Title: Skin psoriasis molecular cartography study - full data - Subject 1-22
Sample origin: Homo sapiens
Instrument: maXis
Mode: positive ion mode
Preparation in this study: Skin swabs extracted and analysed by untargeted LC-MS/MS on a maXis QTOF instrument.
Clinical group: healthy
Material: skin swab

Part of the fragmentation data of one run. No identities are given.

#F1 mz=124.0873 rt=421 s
mz: [124.0875, 124.0330]
y: [100, 9]

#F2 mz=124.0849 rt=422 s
mz: [124.0852, 124.0312, 123.0910, 124.5608]
y: [100, 19, 5, 2]

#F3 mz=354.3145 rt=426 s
mz: [331.3006, 354.3185, 332.3040, 314.2971, 95.0153, 147.0824, 333.3109, 350.3214, 251.2771, 313.2867, 111.1181, 349.3221, 125.0202, 183.2057, 295.2810, 178.1286, 339.2518, 279.1989]
y: [100, 90, 27, 14, 11, 11, 11, 10, 9, 8, 8, 8, 7, 6, 6, 5, 5, 4]

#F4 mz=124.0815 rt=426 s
mz: [124.0877, 124.0315, 123.1154]
y: [100, 13, 5]

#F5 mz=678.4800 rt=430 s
mz: [678.4811, 675.4341, 643.4440, 504.3501, 163.1517, 283.1514, 149.1340, 321.2459, 168.1028, 377.1884, 529.2641, 166.1336, 476.1904, 211.1131, 287.0672, 477.3220, 302.2195, 259.1642, 339.1763, 520.2947, 674.9192, 350.1670, 594.3830, 349.2561, 658.4852, 309.1976, 533.3246, 545.2375, 661.4347, 676.4578, 111.0794, 221.1400, 455.3275, 275.2044, 435.2308, 282.9607]
y: [100, 7, 5, 4, 4, 4, 4, 4, 4, 3, 3, 3, 3, 3, 3, 3, 3, 3, 3, 3, 3, 3, 3, 3, 3, 2, 2, 2, 2, 2, 2, 2, 2, 2, 2, 2]

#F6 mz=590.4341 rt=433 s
mz: [590.4311, 411.3622, 307.2609, 318.1697, 179.1216, 417.2400, 421.2495, 123.0415, 412.3594, 274.2641, 525.3129, 429.3716, 216.1871, 430.2978, 319.2270, 530.2735, 245.1409, 430.3838, 570.4500, 575.4266, 267.1642, 287.0591, 555.2791, 572.3915, 299.2330, 341.3115, 399.3314, 295.1858]
y: [100, 41, 7, 4, 3, 3, 3, 3, 3, 2, 2, 2, 2, 2, 2, 2, 2, 2, 2, 2, 2, 2, 2, 2, 2, 2, 2, 2]

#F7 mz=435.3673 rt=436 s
mz: [435.3623, 239.1522, 89.0573, 177.1123, 163.1502, 134.0852, 103.0540, 133.0853, 241.1783, 141.1739, 410.2959, 395.4195, 348.3182, 232.9886, 286.2781, 329.2948, 417.3394, 411.2967, 263.1649]
y: [100, 82, 49, 31, 29, 27, 26, 22, 22, 18, 18, 15, 14, 13, 12, 11, 11, 10, 9]

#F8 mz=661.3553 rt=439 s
mz: [661.3542, 541.4118, 581.4687, 542.4111, 543.4130, 265.1057, 641.4351, 265.1694, 581.4086, 351.2372, 292.2103, 309.1326, 414.2055, 115.0701, 155.1819, 497.4043, 151.1499, 239.0822, 582.4650, 109.1032, 191.1006, 411.3674, 102.0691, 465.3637, 319.1922, 412.2971, 623.4959, 301.2846, 288.1647, 406.2742, 583.4591, 557.4250, 210.1352, 266.0961, 283.1761, 299.3022]
y: [100, 12, 5, 4, 3, 2, 2, 2, 2, 2, 2, 2, 2, 2, 2, 2, 2, 2, 1, 1, 1, 1, 1, 1, 1, 1, 1, 1, 1, 1, 1, 1, 1, 1, 1, 1]

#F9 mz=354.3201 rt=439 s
mz: [354.3156, 331.2995, 332.3097, 313.2913, 113.0765, 349.3080, 188.1490, 103.0611, 217.1528, 97.0955, 137.0925, 330.0190, 222.2266, 101.0443, 324.3168, 262.2269, 191.1419, 314.2826, 339.3021, 187.1446, 159.1144, 187.1345, 233.2182, 293.9871, 97.1305, 332.2151, 333.1586]
y: [100, 66, 26, 21, 16, 14, 12, 11, 10, 10, 10, 9, 9, 8, 8, 8, 7, 7, 6, 6, 5, 5, 4, 4, 3, 2, 2]

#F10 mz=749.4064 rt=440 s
mz: [749.4076, 629.4606, 630.4612, 237.1427, 421.2092, 195.0571, 647.4819, 648.4697, 733.4495, 201.1172, 254.1483, 233.1798, 669.4625, 283.2576, 747.4564, 402.2173, 456.2654, 746.4517, 236.2106, 175.0938, 236.0697, 101.0577, 383.1918, 473.2327, 637.3591, 655.4341, 428.3394, 715.4748, 203.1400, 585.4186, 419.2259, 191.1809, 243.1318, 569.3058, 319.2149, 631.4495]
y: [100, 8, 5, 3, 2, 2, 2, 2, 2, 2, 2, 2, 2, 2, 2, 2, 2, 2, 2, 2, 2, 2, 2, 2, 2, 2, 2, 2, 1, 1, 1, 1, 1, 1, 1, 1]

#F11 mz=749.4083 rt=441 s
mz: [749.4121, 629.4597, 133.0887, 649.4629, 630.4699, 648.4749, 277.1489, 669.5212, 180.1899, 394.2920, 565.3528, 425.2660, 597.4999, 747.4861, 631.4794, 209.1397, 631.5283, 688.3959, 729.4804, 117.0900, 153.0161, 183.1016, 243.1236, 647.5124, 243.2092, 647.4717, 309.2012, 577.3353, 670.5513, 746.3693, 299.2886, 217.0872, 465.2715, 245.0750, 327.1474, 371.2333]
y: [100, 14, 4, 3, 3, 2, 2, 2, 2, 2, 2, 2, 2, 2, 2, 1, 1, 1, 1, 1, 1, 1, 1, 1, 1, 1, 1, 1, 1, 1, 1, 1, 1, 1, 1, 1]

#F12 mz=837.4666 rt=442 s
mz: [837.4584, 717.5065, 835.5227, 737.5270, 675.4960, 736.5300, 311.1853, 786.5977, 315.1741, 718.5215, 738.5709, 509.3307, 720.5186, 89.0616, 304.2299, 415.2975, 834.5355, 289.1725, 581.3447, 175.1358, 313.1400, 625.3881, 155.1083, 687.3130, 193.1549, 719.4947, 291.2090, 497.3291, 533.3138, 277.0583, 485.3107, 177.1044, 673.4860, 189.1115, 366.1616, 659.3760]
y: [100, 14, 12, 10, 6, 6, 5, 5, 5, 5, 5, 5, 4, 4, 4, 4, 4, 4, 4, 4, 4, 4, 4, 4, 3, 3, 3, 3, 3, 3, 3, 3, 3, 3, 3, 3]

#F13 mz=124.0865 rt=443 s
mz: [124.0854, 107.0623]
y: [100, 6]

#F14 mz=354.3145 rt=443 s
mz: [354.3152, 331.3026, 313.2920, 332.3003, 99.0646, 131.0884, 117.0711, 113.0771, 350.3113, 147.0871, 333.3040, 177.1325, 80.9511, 303.2703, 349.3071, 145.0987, 257.2372, 286.2726, 300.2715, 352.2448, 97.1011, 235.2478, 265.2505, 337.3148, 148.0814]
y: [100, 94, 26, 16, 15, 11, 9, 9, 9, 9, 8, 8, 6, 6, 6, 6, 5, 5, 5, 5, 4, 4, 4, 3, 3]

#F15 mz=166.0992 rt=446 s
mz: [166.0963, 124.0774]
y: [100, 5]

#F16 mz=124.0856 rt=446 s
mz: [124.0867, 124.0353]
y: [100, 24]

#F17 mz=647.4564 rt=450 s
mz: [645.4058, 333.1897, 133.0918, 471.3189, 101.0575, 189.1091, 155.0977, 304.1966, 523.2576, 269.2897, 378.2137, 428.3142, 223.1537, 159.1189, 522.3695, 585.3268, 421.2401, 473.3825, 644.4380, 255.1373, 627.4224, 179.1064, 455.3596, 393.0752, 628.4971, 357.2499, 377.2091, 507.2818, 489.2496, 455.3907, 509.3496, 639.4116, 219.1203, 331.1742, 499.3605]
y: [100, 52, 51, 45, 43, 42, 40, 40, 38, 36, 36, 34, 34, 33, 33, 33, 32, 31, 30, 27, 27, 27, 26, 25, 25, 24, 24, 24, 23, 23, 23, 21, 20, 20, 20]

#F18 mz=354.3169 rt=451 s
mz: [331.3029, 354.3199, 332.3158, 333.3143, 131.0873, 313.2995, 79.0081, 101.0417, 101.0618, 95.0187, 95.0328, 123.0865, 271.2524, 173.1333, 145.1057, 149.0653, 149.0947, 216.1886, 127.0942, 246.1242, 82.0724, 314.2918, 235.0777, 293.2636, 335.2982]
y: [100, 58, 23, 13, 11, 10, 9, 8, 7, 7, 7, 7, 6, 6, 6, 6, 6, 6, 5, 5, 5, 5, 4, 4, 2]

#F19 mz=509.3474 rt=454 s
mz: [509.3444, 493.4069, 494.4109, 133.0838, 161.1299, 283.1741, 507.3318, 343.3251, 161.1133, 412.3223, 90.0661, 142.1652, 507.4181, 119.0840, 233.1530, 89.0583, 189.1581, 495.4111, 177.1135, 223.0918, 299.3078, 244.2617, 405.3511, 255.2714, 186.1429, 449.2780, 491.3561, 334.3965, 506.3788, 449.3980, 435.3213, 493.2212, 360.2032, 491.4242, 253.0978]
y: [100, 71, 18, 12, 9, 8, 8, 6, 6, 6, 5, 5, 5, 5, 5, 4, 4, 4, 4, 4, 4, 4, 4, 3, 3, 3, 3, 3, 3, 3, 2, 2, 2, 2, 2]

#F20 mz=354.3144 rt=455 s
mz: [354.3187, 331.3013, 313.2961, 332.3027, 349.3134, 95.0163, 117.0709, 314.2938, 261.2279, 80.9973, 201.1625, 311.2908, 98.0673, 181.1593, 199.1760, 148.0900, 113.0203, 303.2625, 99.0570, 200.2158, 119.0867, 269.2183, 187.1473, 111.0577, 320.9910, 333.2936, 351.3164, 131.0905, 279.1649]
y: [100, 75, 21, 15, 14, 8, 5, 5, 4, 4, 4, 4, 4, 4, 4, 4, 4, 4, 3, 3, 3, 3, 3, 3, 3, 3, 3, 2, 2]

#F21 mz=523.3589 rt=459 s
mz: [523.3545, 521.3439, 441.3534, 211.0943, 267.1240, 313.2724, 261.0130, 107.0909, 191.0720, 342.1591, 227.1819, 202.1315, 246.9415, 227.1324, 125.1293, 209.0896, 153.0950, 191.1019, 168.0414, 518.4176, 209.1225, 102.0951, 245.1509, 442.3633, 314.2818, 305.2193, 475.2433, 204.1064, 518.0779, 285.1681, 520.4703, 520.8853, 319.1130]
y: [100, 21, 12, 9, 8, 5, 5, 4, 4, 4, 4, 4, 4, 4, 4, 4, 4, 4, 3, 3, 3, 2, 2, 2, 2, 2, 2, 2, 2, 2, 1, 1, 1]

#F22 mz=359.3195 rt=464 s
mz: [341.3000, 342.3106, 267.2663, 83.0872, 249.2605, 97.1033, 85.0987, 167.1432, 286.2967, 325.1729, 138.1414, 340.2044, 165.0545, 357.2929, 326.9024, 342.2747, 322.3065]
y: [100, 53, 34, 24, 19, 19, 17, 14, 12, 12, 11, 11, 10, 10, 10, 9, 5]

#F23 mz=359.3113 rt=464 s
mz: [341.3036, 267.2718, 95.0877, 85.1016, 357.2333, 342.3055, 124.0380, 285.2845, 203.1801, 343.1669, 193.2015, 334.3073, 173.0331, 249.2681, 326.2610, 164.0726]
y: [100, 73, 21, 20, 17, 16, 13, 13, 12, 12, 12, 12, 10, 10, 9, 4]

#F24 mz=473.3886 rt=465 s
mz: [217.1465, 455.3746, 456.3719, 95.0866, 313.2768, 97.1024, 240.2397, 314.2681, 456.4087, 239.2307, 455.3163, 125.0935, 459.2775, 201.1647, 332.2848, 218.1494, 241.1884, 471.3699, 455.0208, 457.3536, 237.1867, 459.8676, 457.2358, 187.1732, 455.4476]
y: [100, 66, 46, 43, 39, 26, 23, 17, 16, 16, 16, 14, 12, 12, 12, 10, 10, 10, 8, 8, 6, 6, 5, 4, 3]

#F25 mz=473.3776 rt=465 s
mz: [455.3745, 217.1409, 313.2724, 456.3773, 239.2360, 331.2841, 314.2737, 257.2416, 363.1719, 457.3784, 265.1743, 109.1001, 297.2135, 332.3018, 161.0727, 421.3525, 118.0901, 247.0896, 355.3114, 302.2258, 375.2915, 98.1019, 191.1806, 332.2750, 459.2521, 274.2634, 327.2834, 383.3274, 470.3173, 218.1513, 471.2982, 126.0983, 105.1247, 455.0227]
y: [100, 64, 40, 33, 29, 18, 14, 11, 10, 9, 9, 9, 8, 8, 8, 7, 7, 6, 6, 6, 6, 6, 6, 6, 5, 5, 5, 5, 5, 4, 4, 3, 3, 2]

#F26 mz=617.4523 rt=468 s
mz: [103.0515, 104.0439, 111.1201, 455.3579, 187.1503, 133.1026, 269.1397, 319.2004, 495.2844, 271.2057, 557.3867, 558.4078, 267.1238, 289.1494, 189.1259, 413.3808, 457.9755, 427.3708, 477.3550, 316.9442, 346.2077, 615.4365, 211.0535, 311.2223, 426.3829, 566.4267, 395.3089, 247.1647, 342.1631, 393.9758, 541.3250, 573.5098, 396.3622, 429.3636, 601.4455, 579.4269]
y: [100, 93, 80, 68, 66, 63, 60, 59, 56, 54, 53, 48, 47, 47, 46, 45, 43, 41, 41, 40, 40, 40, 39, 39, 39, 38, 37, 36, 36, 36, 36, 36, 35, 35, 35, 31]

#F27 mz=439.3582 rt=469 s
mz: [179.1819, 123.1175, 393.3489, 95.0871, 206.2016, 217.1955, 313.2774, 189.1669, 209.0738, 111.0791, 110.0995, 191.1742, 261.1859, 201.1692, 365.1400, 243.2105, 157.0521, 175.1446, 109.1003, 259.1679, 299.2603, 233.1458, 420.1617, 338.3056, 133.1024, 213.1666, 247.1538, 257.2281, 255.2021, 203.1785, 297.2172, 163.1467, 424.2524, 215.1879, 271.2234, 351.3119]
y: [100, 76, 75, 44, 41, 41, 38, 36, 36, 36, 35, 34, 34, 32, 32, 31, 30, 29, 29, 29, 29, 26, 26, 25, 24, 24, 24, 24, 23, 23, 23, 22, 20, 19, 19, 18]

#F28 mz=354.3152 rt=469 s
mz: [331.3011, 354.3154, 332.3072, 313.2892, 113.0782, 197.1698, 253.0958, 349.3169, 177.1429, 149.0983, 147.0815, 314.2920, 249.1827, 131.0899, 117.0724, 243.2164, 129.0750, 279.1139, 173.0948, 333.3000, 95.0155, 159.1192, 336.3431, 301.2538, 351.0255, 332.9453]
y: [100, 100, 26, 18, 11, 10, 9, 9, 7, 7, 7, 6, 6, 6, 6, 6, 6, 6, 6, 5, 5, 5, 3, 3, 3, 2]

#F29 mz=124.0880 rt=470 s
mz: [124.0863, 115.9642]
y: [100, 3]

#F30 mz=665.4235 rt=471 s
mz: [665.4172, 663.3905, 391.3025, 643.5912, 505.3422, 285.1712, 409.1882, 390.2852, 605.4335, 189.1104, 211.0842, 663.5386, 271.2310, 292.2002, 373.1956, 221.0657, 289.1958, 573.4597, 489.3650, 309.2762, 178.1211, 152.0668, 163.0728, 171.0092, 309.3058, 505.3846, 191.0989, 477.3154, 302.1080, 644.5821, 312.2931, 413.3519, 503.3278, 331.2474, 445.3951, 485.3723]
y: [100, 20, 10, 10, 10, 10, 9, 9, 9, 9, 8, 8, 8, 8, 8, 7, 7, 7, 7, 7, 6, 6, 6, 6, 6, 6, 6, 6, 5, 5, 5, 5, 5, 5, 5, 5]
